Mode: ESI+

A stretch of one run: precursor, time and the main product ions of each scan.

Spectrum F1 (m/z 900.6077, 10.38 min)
HIGH (> 50 %): 900.6077
MID (10–50 %): 283.2411; 343.1018; 415.1717; 427.1387; 600.8540; 675.0538; 686.8961; 841.9081; 842.0823; 880.4752; 897.6560; 898.1079; 898.6537
LOW (≤ 10 %): 185.0785; 285.2802; 309.2828; 366.3447; 386.9001; 560.5378; 736.9733; 815.5465; 820.0685; 836.0723; 875.0386; 894.8654; 897.0914; 897.5608

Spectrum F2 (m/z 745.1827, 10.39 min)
HIGH (> 50 %): 745.1816
MID (10–50 %): 554.3940; 743.0248; 743.1805; 743.5187
LOW (≤ 10 %): 87.0515; 101.0947; 157.1194; 177.1274; 243.1541; 267.8438; 292.2195; 338.2060; 350.1986; 467.3098; 474.3061; 495.4071; 496.8841; 554.8688; 609.7531; 737.8392; 741.0285; 743.5906

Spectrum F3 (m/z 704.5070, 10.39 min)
HIGH (> 50 %): 704.5048
MID (10–50 %): 435.2932; 701.1575; 701.4788; 701.7874; 701.9820; 702.4771; 702.5261
LOW (≤ 10 %): 118.9688; 137.0496; 153.9731; 170.0627; 218.1263; 239.0616; 239.1210; 367.1820; 469.2897; 472.9922; 505.0004; 557.9841; 559.5152; 570.2713; 619.2773; 674.9788; 680.0433; 701.3972; 701.5223; 702.6262

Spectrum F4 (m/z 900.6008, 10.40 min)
HIGH (> 50 %): 900.6057
MID (10–50 %): 815.0873; 819.5388; 841.5498; 841.9161; 842.5933; 898.1421; 898.6683
LOW (≤ 10 %): 173.0779; 184.8937; 234.1926; 251.0972; 266.8227; 344.9911; 401.0261; 423.0652; 428.9081; 453.2108; 571.3646; 752.5283; 841.0445; 841.5960; 846.2049; 854.5938; 856.0656; 896.6730; 898.6157; 898.7115

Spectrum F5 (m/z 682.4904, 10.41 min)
HIGH (> 50 %): 682.4926
MID (10–50 %): 513.4250; 679.4360; 679.4697; 680.4605; 680.6909; 680.7885; 680.9680
LOW (≤ 10 %): 95.0882; 156.0037; 195.8046; 215.1445; 234.1700; 257.2108; 271.2127; 375.2427; 395.3293; 421.1719; 485.8643; 530.3125; 531.9033; 569.4518; 594.7084; 653.4332; 679.6053; 680.0882; 680.1505; 680.4239

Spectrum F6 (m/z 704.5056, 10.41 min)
HIGH (> 50 %): 704.5076
MID (10–50 %): 117.0919; 137.0714; 164.0970; 190.8978; 251.0588; 331.2237; 351.1938; 539.9757; 577.3741; 657.7864; 668.7349; 701.0005; 701.9855; 702.6607
LOW (≤ 10 %): 123.0770; 183.0666; 204.1489; 311.1443; 356.2941; 428.2014; 489.0277; 662.9768; 702.0317; 702.2309

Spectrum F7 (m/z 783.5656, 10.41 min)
HIGH (> 50 %): 783.5662
MID (10–50 %): 781.5524; 782.0564
LOW (≤ 10 %): 102.0978; 184.8874; 228.8212; 266.1479; 324.9012; 357.2857; 387.2257; 464.8147; 474.3180; 530.0577; 629.4143; 701.9813; 702.8107; 725.5036; 725.8422; 726.1582; 739.1175; 768.2872; 770.2975; 772.6686; 773.4149; 779.6063; 779.6489; 781.0426; 781.3291

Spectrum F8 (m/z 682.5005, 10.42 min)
HIGH (> 50 %): 394.1469; 551.7090; 578.9428; 679.4385; 680.4602; 680.4966; 680.8044; 680.9708
MID (10–50 %): 136.0524; 186.9090; 190.0572; 200.9505; 231.0615; 241.2569; 244.1635; 282.2775; 309.2117; 340.1379; 381.7504; 423.2290; 506.4896; 634.8925; 646.5120; 663.4635; 679.3425; 679.5248; 679.7985; 680.3608

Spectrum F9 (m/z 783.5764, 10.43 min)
HIGH (> 50 %): 783.5717
MID (10–50 %): 125.0822; 322.2858; 447.3021; 478.9612; 493.6730; 715.0371; 719.0628; 725.8073; 735.4660; 737.5154; 738.2273; 742.9699; 757.9812; 768.4223; 768.5251; 770.0307; 779.5415; 780.0416; 780.5518; 780.8014; 781.0717; 781.3243; 781.5041; 781.5455; 781.7513; 781.8863; 782.0410

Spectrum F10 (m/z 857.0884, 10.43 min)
HIGH (> 50 %): 854.5930; 857.0878
MID (10–50 %): 175.0328; 206.1435; 245.1760; 283.2571; 307.2082; 496.3293; 613.3910; 716.0179; 731.7922; 737.5148; 744.0883; 786.5454; 799.0778; 811.5594; 812.0660; 833.8406; 853.1299; 853.5676; 853.8423; 854.1370; 854.3840; 854.8227; 854.8513; 855.3477; 855.5471; 855.5814

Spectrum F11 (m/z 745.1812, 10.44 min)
HIGH (> 50 %): 745.1761
LOW (≤ 10 %): 85.0987; 99.0882; 223.1337; 267.1775; 273.1847; 296.8478; 319.2330; 351.7382; 380.7710; 467.3166; 538.0408; 642.4458; 647.5134; 679.4606; 718.9928; 726.1569; 727.9935; 729.0223; 740.2468; 743.1837; 743.4285; 743.5082

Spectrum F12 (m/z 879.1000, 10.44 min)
HIGH (> 50 %): 217.1074; 877.5923; 879.0885
MID (10–50 %): 208.9158; 235.0138; 261.2181; 333.2070; 485.0341; 515.3067; 517.3047; 615.4301; 648.4427; 655.0516; 727.0068; 741.5078; 793.0485; 798.0458; 811.5657; 841.4144; 847.0326; 847.7735; 855.0684; 860.5750; 860.9375; 861.6042; 875.5909; 876.1140; 877.0386

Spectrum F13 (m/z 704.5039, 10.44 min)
HIGH (> 50 %): 704.5046
MID (10–50 %): 176.1046; 701.1340; 701.4854; 702.4952; 702.6269
LOW (≤ 10 %): 253.1435; 261.1289; 262.9457; 267.0354; 341.1916; 403.1409; 425.4131; 465.1096; 487.3400; 504.3448; 564.4267; 577.4146; 587.9424; 588.5290; 590.8896; 655.8964; 662.0132; 701.0405; 701.4156; 702.0271; 702.8198; 702.9604

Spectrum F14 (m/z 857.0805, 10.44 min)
HIGH (> 50 %): 857.0838
MID (10–50 %): 819.5541; 853.5702; 853.6420; 854.6139; 854.8307; 855.0811; 855.3433
LOW (≤ 10 %): 277.0583; 347.1512; 369.2200; 371.2615; 391.2482; 445.3032; 560.8721; 683.8506; 714.4075; 745.1818; 755.1312; 767.5259; 776.0438; 782.4221; 803.0169; 823.5483; 840.9625; 853.2289; 853.8975; 854.2047

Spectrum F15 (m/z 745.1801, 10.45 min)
HIGH (> 50 %): 745.1750
MID (10–50 %): 447.2981; 743.5279
LOW (≤ 10 %): 117.0968; 165.0559; 175.1406; 235.1599; 248.1636; 255.1532; 286.8545; 316.1793; 329.1983; 331.2058; 359.0077; 393.2271; 487.3371; 583.8937; 611.9244; 612.4111; 641.4507; 666.8832; 674.4958; 700.4609; 729.0204; 735.3106; 742.5287; 743.1935

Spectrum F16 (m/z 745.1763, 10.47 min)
HIGH (> 50 %): 745.1795
LOW (≤ 10 %): 117.0857; 157.1017; 175.1331; 217.0955; 255.1559; 266.8399; 273.1850; 291.0587; 302.7234; 325.2127; 331.2221; 351.2365; 358.2288; 360.1013; 413.3186; 431.2169; 445.7814; 473.9824; 495.2481; 660.4926; 686.1204; 725.8227; 742.4962; 742.5306; 743.1997; 743.4153; 743.4887

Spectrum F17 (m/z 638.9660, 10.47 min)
HIGH (> 50 %): 637.4526; 638.9681
MID (10–50 %): 135.1156; 153.0883; 167.0147; 227.2389; 251.0052; 252.1248; 270.2198; 307.1402; 319.2147; 333.2032; 335.1480; 385.1162; 400.9490; 471.2262; 481.3800; 591.4111; 600.5602; 609.4464; 623.4055; 626.7845; 635.4161; 635.5284; 636.9270; 636.9637; 637.1155; 637.1860

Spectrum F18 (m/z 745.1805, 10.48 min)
HIGH (> 50 %): 745.1771
LOW (≤ 10 %): 233.1661; 251.1953; 253.8461; 261.1400; 357.9069; 360.2774; 401.2290; 473.9933; 579.0569; 661.4662; 669.3047; 689.4850; 725.8451; 726.2062; 741.5935; 742.1270; 742.5167; 742.8909; 743.0307; 743.1927; 743.5208; 743.5790

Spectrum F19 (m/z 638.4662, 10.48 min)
HIGH (> 50 %): 638.4644
MID (10–50 %): 635.4745; 636.9409
LOW (≤ 10 %): 162.0991; 229.2245; 249.0694; 251.1213; 254.9178; 293.0123; 295.1488; 302.9590; 305.1630; 326.9995; 329.2140; 387.2405; 426.9836; 427.7774; 458.3128; 484.2486; 498.8116; 526.9661; 535.5707; 571.2437; 573.2305; 635.3913; 635.9519; 636.0955; 636.4155

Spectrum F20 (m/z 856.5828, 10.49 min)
HIGH (> 50 %): 856.5800
MID (10–50 %): 217.1053; 233.1788; 257.1431; 324.9889; 438.2791; 457.2419; 494.3345; 666.4332; 763.5367; 794.4579; 807.6378; 819.5563; 820.0284; 851.3056; 852.5960; 854.0386; 854.5908; 854.8408
LOW (≤ 10 %): 299.1206; 311.2967; 323.1410; 402.0955; 647.4297; 750.3521; 752.5198; 822.0818; 851.9223

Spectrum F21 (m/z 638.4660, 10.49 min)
HIGH (> 50 %): 638.4667
LOW (≤ 10 %): 99.1162; 117.0934; 127.1477; 135.0011; 173.0791; 209.0301; 209.0794; 263.1399; 285.2742; 296.1305; 325.0667; 343.3088; 358.2849; 445.1931; 459.0244; 485.8390; 561.6551; 592.1381; 600.0529; 609.9221; 633.4545; 634.6991; 635.4509; 635.9474; 636.4323; 636.4800; 636.9340

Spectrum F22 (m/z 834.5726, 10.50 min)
HIGH (> 50 %): 834.5768
MID (10–50 %): 229.0394; 322.2058; 467.3120; 830.5582; 831.5476; 832.0917; 832.5165; 832.6008
LOW (≤ 10 %): 124.9455; 208.1376; 281.0641; 283.2520; 292.1571; 311.2869; 312.2901; 380.2442; 620.4144; 676.9677; 682.5000; 689.0072; 698.9713; 738.4843; 744.5132; 749.0490; 790.2914; 805.6622; 811.5571

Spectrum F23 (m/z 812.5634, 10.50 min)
HIGH (> 50 %): 175.1405; 335.2694; 377.9036; 492.6585; 516.3489; 611.8677; 615.5852; 670.9740; 733.0067; 744.5012; 754.5087; 767.7803; 768.0403; 769.4727; 772.3563; 775.9965; 778.0528; 785.4380; 791.0447; 792.4945; 796.6934; 808.8623; 809.2234; 809.5634; 809.7384; 809.7997; 810.0773; 810.5723

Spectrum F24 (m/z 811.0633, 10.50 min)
HIGH (> 50 %): 811.0585
MID (10–50 %): 117.9505; 173.0719; 200.9679; 217.1042; 283.2670; 376.9584; 394.7639; 453.8777; 496.8194; 512.9953; 583.9045; 606.8932; 613.4146; 668.4540; 673.8801; 682.9942; 731.4930; 754.1716; 770.5085; 774.5438; 775.5382; 778.0544; 806.9697; 807.0466; 807.2162; 808.5422; 809.5139
